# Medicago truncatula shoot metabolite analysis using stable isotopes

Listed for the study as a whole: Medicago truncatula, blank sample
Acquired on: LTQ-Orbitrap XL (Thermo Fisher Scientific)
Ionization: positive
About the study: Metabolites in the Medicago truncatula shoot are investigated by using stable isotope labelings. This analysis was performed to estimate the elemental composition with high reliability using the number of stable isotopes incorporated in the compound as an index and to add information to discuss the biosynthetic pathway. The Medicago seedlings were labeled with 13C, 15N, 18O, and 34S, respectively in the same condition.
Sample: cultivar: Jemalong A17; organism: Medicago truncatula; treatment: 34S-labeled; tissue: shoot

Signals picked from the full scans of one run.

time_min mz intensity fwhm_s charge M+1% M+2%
21.18 439.197 3.2e5 9 1 25 -
21.18 513.172 3.2e5 7 1 30 8
21.18 968.402 3.1e5 7 2 79 -
21.18 513.165 3.1e5 14 1 27 8
21.18 327.065 2.8e5 9 1 14 -
21.18 519.182 2.7e5 12 1 26 -
21.18 550.250 2.4e5 10 1 27 -
21.18 987.374 2.2e5 9 1 46 -
21.18 167.143 2.1e5 10 - - -
21.18 107.496 1.6e5 7 - - -
21.18 559.170 1.6e5 14 1 25 -
21.18 191.143 1.5e5 10 - - -
21.18 107.935 1.5e5 7 - - -
21.18 528.129 1.3e5 12 - - -
21.18 421.186 1.2e5 7 - - -
21.18 529.138 1.2e5 10 1 30 -
21.18 993.392 1.2e5 7 1 49 -
21.18 545.181 1.1e5 10 1 30 -
21.21 227.164 2.0e5 14 1 12 -
21.21 663.250 1.1e5 10 1 37 -
21.24 230.102 1.6e5 9 - - -
21.24 361.139 1.5e5 7 - - -
21.24 424.149 9.5e4 11 - - -
21.27 277.599 3.0e5 16 2 40 -
21.27 542.214 2.3e5 9 1 35 -
21.27 564.196 2.0e5 7 1 29 -
21.27 546.209 1.3e5 14 1 26 -
21.27 658.234 1.3e5 11 - - -
21.27 826.371 1.2e5 13 1 30 -
21.30 357.116 4.1e5 11 1 15 -
21.30 431.155 3.1e5 9 1 22 -
21.30 383.207 2.4e5 9 - - -
21.30 448.181 2.3e5 9 1 22 -
21.30 266.091 1.7e5 9 - - -
21.30 183.102 1.4e5 11 - - -
21.30 453.137 1.1e5 7 - - -
21.30 535.145 1.0e5 8 - - -
21.33 218.102 4.8e5 9 1 9 -
21.33 540.244 1.9e5 10 - - -
21.33 219.102 1.7e5 10 - - -
21.33 709.198 1.2e5 8 1 33 -
21.37 374.229 4.6e5 8 1 19 -
21.37 530.214 3.2e5 10 1 28 -
21.37 512.203 1.9e5 10 1 34 -
21.37 523.145 1.2e5 8 1 25 -
21.37 405.129 1.1e5 8 - - -
21.40 216.065 5.7e5 8 2 23 -
21.40 231.050 2.9e5 10 - - -
21.40 397.186 2.0e5 8 - - -
21.40 431.123 1.9e5 8 - - -
21.40 576.265 1.7e5 8 1 36 -
21.40 888.350 1.4e5 10 1 45 -
21.40 357.154 1.2e5 8 - - -
21.40 105.018 1.2e5 8 - - -
21.40 127.112 1.1e5 8 - - -
21.40 559.239 1.0e5 8 - - -
21.47 274.068 5.1e5 12 1 11 -
21.47 433.134 2.0e5 10 - - -
21.47 450.161 1.9e5 10 - - -
21.47 104.034 1.7e5 10 - - -
21.50 256.078 1.6e5 12 2 27 -
21.54 211.541 6.7e5 8 2 19 -
21.54 495.184 3.9e5 12 1 26 -
21.54 276.144 1.4e5 8 - - -
21.54 455.191 1.3e5 12 1 22 -
21.54 200.034 1.3e5 8 - - -
21.54 316.568 1.2e5 10 2 34 -
21.54 443.152 1.1e5 10 - - -
21.54 564.359 9.5e4 12 - - -
21.57 457.207 6.0e5 8 1 19 -
21.57 629.242 4.6e5 8 1 29 -
21.57 475.217 4.6e5 8 1 27 -
21.57 207.138 4.0e5 12 1 13 -
21.57 490.228 3.3e5 14 1 22 -
21.57 438.197 2.3e5 10 - - -
21.57 469.264 2.2e5 10 - - -
21.57 521.223 1.6e5 10 - - -
21.57 323.107 1.5e5 8 - - -
21.57 556.260 1.4e5 10 - - -
21.57 439.196 1.3e5 8 - - -
21.57 403.160 1.3e5 8 - - -
21.57 314.102 1.3e5 8 - - -
21.57 408.186 1.2e5 10 - - -
21.57 191.143 1.2e5 8 - - -
21.60 384.186 2.8e5 10 - - -
21.60 349.149 2.8e5 10 - - -
21.60 389.142 1.9e5 10 - - -
21.60 539.234 9.9e4 10 - - -
21.64 705.274 2.8e5 10 1 37 -
21.64 175.039 2.1e5 18 2 22 -
21.64 448.181 2.1e5 10 - - -
21.64 166.034 1.9e5 10 2 19 -
21.64 431.155 1.8e5 8 - - -
21.64 381.248 1.7e5 10 - - -
21.64 361.123 1.6e5 12 2 34 -
21.64 134.045 1.6e5 10 - - -
21.64 234.076 1.4e5 18 - - -
21.64 503.166 1.2e5 8 - - -
21.64 425.202 1.2e5 10 - - -
21.64 436.181 1.1e5 8 - - -
21.64 271.060 1.1e5 8 2 26 -
21.64 447.184 1.1e5 10 - - -
21.64 186.547 1.0e5 18 - - -
21.64 154.526 9.7e4 10 - - -
21.67 423.163 6.1e5 10 1 24 -
21.67 439.128 4.1e5 10 1 21 13
21.67 401.181 2.8e5 10 1 21 -
21.67 289.165 2.2e5 10 - - -
21.67 402.140 2.0e5 10 1 20 -
21.67 468.244 1.9e5 10 - - -
21.67 485.133 1.8e5 10 - - -
21.67 506.223 1.8e5 8 - - -
21.67 471.186 1.3e5 10 - - -
21.67 536.201 1.2e5 8 - - -
21.67 511.179 9.5e4 10 - - -
21.70 342.212 4.6e5 8 1 21 -
21.70 370.244 3.8e5 8 - - -
21.70 163.133 2.7e5 13 - - -
21.73 364.197 4.6e5 9 1 16 20
21.73 369.152 3.1e5 18 1 14 -
21.73 186.956 2.7e5 20 - - -
21.73 158.961 1.6e5 20 - - -
21.73 185.117 1.3e5 18 - - -
21.73 385.186 1.3e5 11 - - -
21.73 213.575 9.6e4 9 - - -
21.76 182.081 6.1e5 7 1 8 -
21.76 343.126 5.3e5 9 1 14 -
21.76 303.134 4.3e5 9 1 19 -
21.76 651.266 3.6e5 9 1 35 -
21.76 167.107 1.4e5 20 - - -
21.76 417.118 1.3e5 7 - - -
21.79 572.188 4.6e5 7 1 29 -
21.79 200.563 2.2e5 9 2 23 -
21.82 512.203 5.0e5 9 1 28 -
21.82 405.150 2.1e5 8 - - -
21.82 376.179 1.9e5 9 - - -
21.82 410.106 1.3e5 8 - - -
21.82 184.097 1.1e5 9 - - -
21.82 370.113 9.5e4 10 - - -
21.85 549.124 2.0e5 10 1 25 -
21.85 516.198 1.6e5 8 - - -
21.85 469.264 1.3e5 10 - - -
21.85 374.145 1.1e5 10 - - -
21.85 379.150 1.1e5 19 - - -
21.89 428.213 5.4e5 8 1 19 -
21.89 393.176 4.8e5 8 1 16 -
21.89 433.168 4.3e5 8 1 16 -
21.89 337.113 2.2e5 8 - - -
21.89 361.139 1.6e5 10 - - -
21.89 225.070 1.2e5 8 - - -
21.89 462.197 1.2e5 8 - - -
21.89 452.213 1.2e5 8 - - -
21.89 708.253 1.1e5 8 - - -
21.92 329.160 3.7e5 9 1 14 -
21.92 624.286 3.6e5 9 1 25 -
21.92 408.187 3.2e5 11 1 18 -
21.92 413.142 2.3e5 11 - - -
21.92 445.171 2.1e5 11 - - -
21.92 629.242 1.5e5 9 - - -
21.92 347.170 1.1e5 11 - - -
21.92 336.192 1.0e5 9 - - -
21.92 125.096 9.6e4 11 - - -
21.92 323.160 9.5e4 11 - - -
21.96 355.139 2.2e5 11 - - -
21.96 188.128 1.9e5 9 - - -
21.96 215.057 1.0e5 11 - - -
22.00 475.218 5.5e5 11 1 28 -
22.00 457.207 4.6e5 13 1 26 -
22.00 497.199 3.5e5 11 1 22 -
22.00 621.237 3.3e5 9 - - -
22.00 471.135 2.3e5 9 - - -
22.00 319.104 2.3e5 9 - - -
22.00 339.092 2.0e5 9 - - -
22.00 693.237 1.6e5 11 - - -
22.00 546.208 1.6e5 11 1 32 -
22.00 519.317 1.2e5 13 - - -
22.00 439.196 1.2e5 11 - - -
22.00 257.086 9.8e4 11 - - -
22.04 490.228 3.1e5 11 1 28 -
22.04 495.184 2.0e5 13 - - -
22.04 455.191 1.4e5 11 - - -
22.04 574.203 1.4e5 13 1 27 -
22.04 207.138 1.2e5 21 - - -
22.04 256.078 9.8e4 9 2 26 -
22.07 271.101 6.7e5 8 2 24 -
22.07 469.182 5.4e5 10 1 23 -
22.07 486.208 2.6e5 10 - - -
22.07 371.206 2.2e5 8 1 27 -
22.07 491.164 1.5e5 10 - - -
22.07 538.228 1.3e5 8 - - -
22.07 382.113 1.2e5 8 - - -
22.07 857.417 1.0e5 8 - - -
22.07 548.307 1.0e5 8 - - -
22.11 544.229 1.9e5 10 1 31 -
22.11 305.077 1.7e5 8 - - -
22.11 147.138 1.2e5 16 - - -
22.11 973.464 9.9e4 10 1 51 -
22.14 428.213 5.9e5 10 1 18 -
22.14 476.192 5.5e5 8 1 30 -
22.14 314.139 5.2e5 8 1 21 -
